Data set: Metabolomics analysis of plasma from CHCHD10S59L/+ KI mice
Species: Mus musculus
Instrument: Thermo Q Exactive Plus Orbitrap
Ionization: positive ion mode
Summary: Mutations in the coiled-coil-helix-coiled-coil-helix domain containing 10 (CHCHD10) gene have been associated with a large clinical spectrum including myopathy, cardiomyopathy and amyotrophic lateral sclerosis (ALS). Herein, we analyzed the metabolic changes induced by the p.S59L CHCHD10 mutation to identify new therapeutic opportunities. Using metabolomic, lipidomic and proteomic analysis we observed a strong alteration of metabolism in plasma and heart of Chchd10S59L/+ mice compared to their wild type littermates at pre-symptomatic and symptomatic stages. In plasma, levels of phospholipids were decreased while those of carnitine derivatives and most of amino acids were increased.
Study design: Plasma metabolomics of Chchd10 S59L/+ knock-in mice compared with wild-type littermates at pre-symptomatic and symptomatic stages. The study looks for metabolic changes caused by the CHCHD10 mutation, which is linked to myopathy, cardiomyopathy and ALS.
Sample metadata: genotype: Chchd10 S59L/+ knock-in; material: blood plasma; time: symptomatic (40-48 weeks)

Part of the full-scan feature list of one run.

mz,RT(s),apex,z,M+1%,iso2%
151.062,131,7.1e5,-,-,-
177.132,131,5.7e5,-,-,-
97.066,132,2.1e6,-,-,-
138.043,132,4.3e5,-,-,-
245.150,132,3.8e5,-,-,-
361.344,132,3.9e5,-,-,-
391.243,133,7.0e5,1,22,-
403.244,133,4.4e5,-,-,-
100.040,133,3.7e5,-,-,-
177.066,133,8.8e5,1,10,-
256.105,134,4.3e5,-,-,-
378.165,134,1.4e6,1,23,-
108.045,134,1.1e6,-,-,-
270.182,134,5.5e5,-,-,-
130.050,134,5.5e5,-,-,-
239.078,134,5.4e5,-,-,-
190.072,134,5.1e5,-,-,-
256.092,134,4.1e5,-,-,-
219.077,134,4.9e5,-,-,-
345.218,135,1.5e6,1,12,-
200.238,135,6.1e5,-,-,-
346.212,135,1.9e6,-,-,-
403.206,135,1.5e6,1,22,-
114.092,135,9.5e5,-,-,-
183.113,137,1.9e6,1,10,-
88.076,137,1.6e6,-,-,-
417.381,137,7.1e5,-,-,-
385.355,137,6.9e5,1,26,-
112.113,137,6.4e5,-,-,-
109.032,137,5.4e5,-,-,-
380.198,137,5.3e5,-,-,-
185.165,137,4.7e5,-,-,-
417.222,137,2.2e6,1,26,5
403.366,137,1.2e6,-,-,-
166.087,137,7.5e5,-,-,-
123.081,137,5.8e5,-,-,-
391.206,137,1.1e6,1,24,-
432.241,138,8.7e5,-,-,-
357.213,138,8.7e5,1,26,-
259.166,138,7.4e5,1,18,-
83.061,138,1.4e6,-,-,-
389.227,138,7.0e5,1,24,-
430.225,138,1.5e6,-,-,-
368.426,138,6.0e5,-,-,-
287.197,139,1.3e6,1,16,-
399.371,139,3.8e5,-,-,-
179.107,139,4.6e5,-,-,-
168.139,140,9.5e5,1,17,-
356.255,140,8.7e5,1,17,-
71.086,140,8.5e5,-,-,-
98.985,140,5.8e5,-,-,-
427.354,140,5.7e5,-,-,-
105.071,140,5.1e5,-,-,-
196.134,140,1.0e6,-,-,-
85.102,140,9.3e5,-,-,-
172.097,140,3.6e5,-,-,-
268.105,140,2.0e6,1,12,-
254.187,140,1.0e6,1,15,-
151.112,140,9.9e5,-,-,-
207.150,141,8.4e5,-,-,-
222.122,141,6.0e5,-,-,-
113.133,141,3.7e5,-,-,-
402.186,141,7.8e5,1,18,-
133.102,142,8.6e5,-,-,-
173.129,142,3.8e5,-,-,-
283.176,142,1.6e6,1,18,-
166.042,142,1.4e6,-,-,-
300.203,142,1.3e6,-,-,-
151.112,142,8.5e5,-,-,-
471.269,142,6.5e5,-,-,-
272.198,142,4.9e5,-,-,-
152.057,142,1.1e6,-,-,-
416.201,142,1.1e6,1,16,-
267.132,142,8.2e5,-,-,-
280.095,142,6.9e5,-,-,-
236.138,142,6.3e5,-,-,-
330.199,142,6.0e5,-,-,-
237.088,142,5.8e5,-,-,-
168.039,142,5.3e5,-,-,-
286.091,142,4.9e5,-,-,-
99.118,142,4.9e5,-,-,-
430.365,142,3.9e5,-,-,-
245.150,143,2.0e6,1,14,-
163.031,143,1.8e6,1,13,-
74.097,143,1.2e6,-,-,-
271.202,143,8.5e5,1,14,-
233.064,143,7.5e5,-,-,-
230.248,143,7.4e5,-,-,-
468.228,143,5.0e5,-,-,-
390.222,143,4.8e5,-,-,-
276.109,143,4.5e5,-,-,-
317.137,143,1.4e6,1,18,-
423.432,143,7.5e5,1,31,-
517.367,143,6.5e5,-,-,-
189.047,143,1.5e6,1,18,34
208.070,143,1.0e6,-,-,-
225.113,143,5.5e5,-,-,-
151.031,143,5.3e5,-,-,-
314.197,143,4.7e5,-,-,-
141.010,143,4.5e5,-,-,-
435.396,143,3.9e5,-,-,-
427.207,143,3.7e5,-,-,-
165.011,143,1.2e6,-,-,-
243.123,143,7.8e5,-,-,-
165.047,143,6.7e5,-,-,-
138.995,143,4.4e5,-,-,-
128.062,143,3.6e5,-,-,-
264.109,144,2.2e6,-,-,-
304.301,144,1.2e6,1,24,-
204.057,144,1.1e6,-,-,-
528.345,144,5.9e5,1,35,-
165.028,144,5.7e5,-,-,-
115.054,144,4.9e5,-,-,-
416.112,144,2.0e6,1,21,34
169.123,144,4.4e5,-,-,-
288.077,144,3.8e5,-,-,-
363.211,144,2.7e6,1,21,6
516.363,144,1.9e6,-,-,-
257.114,144,8.5e5,-,-,-
61.041,145,2.5e6,-,-,-
166.073,145,1.5e6,-,-,-
298.115,145,1.3e6,-,-,-
230.139,145,1.3e6,-,-,-
445.254,145,4.3e5,-,-,-
246.098,145,5.4e5,-,-,-
244.080,145,9.2e5,-,-,-
315.192,145,7.7e5,-,-,-
217.061,145,6.6e5,-,-,-
229.119,145,3.6e5,-,-,-
145.050,145,1.3e6,-,-,-
162.055,145,3.9e5,-,-,-
235.072,146,6.4e5,-,-,-
83.061,146,1.4e6,-,-,-
300.291,146,9.0e5,1,25,-
373.196,146,6.7e5,1,25,-
403.206,147,2.1e6,1,22,8
233.983,147,6.7e5,-,-,-
410.052,147,7.3e5,-,-,-
392.201,147,6.9e5,1,25,-
224.049,149,5.3e5,-,-,-
85.029,150,2.7e6,-,-,-
163.060,150,1.1e6,-,-,-
127.039,150,8.6e5,-,-,-
145.050,150,2.7e6,1,8,-
294.004,150,1.5e6,1,10,-
97.029,150,1.2e6,-,-,-
109.029,150,4.7e5,-,-,-
395.401,150,5.4e5,1,30,-
275.994,150,4.7e5,-,-,-
361.195,151,1.4e6,-,-,-
302.306,151,4.1e5,-,-,-
126.022,152,9.1e5,-,-,-
168.033,152,5.9e5,-,-,-
138.050,152,1.2e6,-,-,-
420.235,152,3.8e5,1,26,-
223.145,153,7.1e5,1,15,-
345.218,153,4.0e5,-,-,-
271.166,153,5.4e5,-,-,-
143.118,153,4.5e5,-,-,-
271.093,153,5.6e5,-,-,-
258.182,154,2.5e6,1,15,-
130.050,154,6.4e5,-,-,-
200.056,154,6.0e5,-,-,-
221.165,154,5.1e5,-,-,-
213.124,154,4.4e5,-,-,-
215.085,154,3.6e5,-,-,-
395.255,154,1.1e6,1,22,-
186.124,154,4.3e5,-,-,-
220.082,154,4.1e5,-,-,-
238.094,154,2.1e6,1,11,-
217.082,154,1.4e6,-,-,-
230.151,154,1.3e6,1,11,-
241.082,154,1.0e6,1,13,-
187.145,154,8.3e5,-,-,-
212.140,154,6.9e5,-,-,-
279.084,154,6.7e5,-,-,-
181.053,155,7.0e5,-,-,-
103.051,155,1.2e6,-,-,-
219.027,155,7.8e5,-,-,-
239.064,155,6.8e5,-,-,-
235.093,156,4.7e5,-,-,-
106.087,156,2.0e6,-,-,-
242.187,156,3.8e5,-,-,-
199.181,156,6.6e5,-,-,-
224.079,156,4.2e5,-,-,-
367.272,156,4.0e5,-,-,-
212.165,156,3.8e5,-,-,-
228.135,156,9.8e5,1,13,-
312.131,156,6.0e5,-,-,-
250.106,156,4.9e5,-,-,-
312.122,156,3.8e5,-,-,-
416.201,157,4.6e5,-,-,-
186.222,157,2.3e6,-,-,-
296.148,157,9.9e5,1,14,-
277.090,157,8.9e5,-,-,-
253.264,157,5.1e5,-,-,-
74.097,158,1.6e6,-,-,-
296.259,158,1.6e6,-,-,-
188.129,158,1.0e6,-,-,-
144.983,158,1.0e6,-,-,-
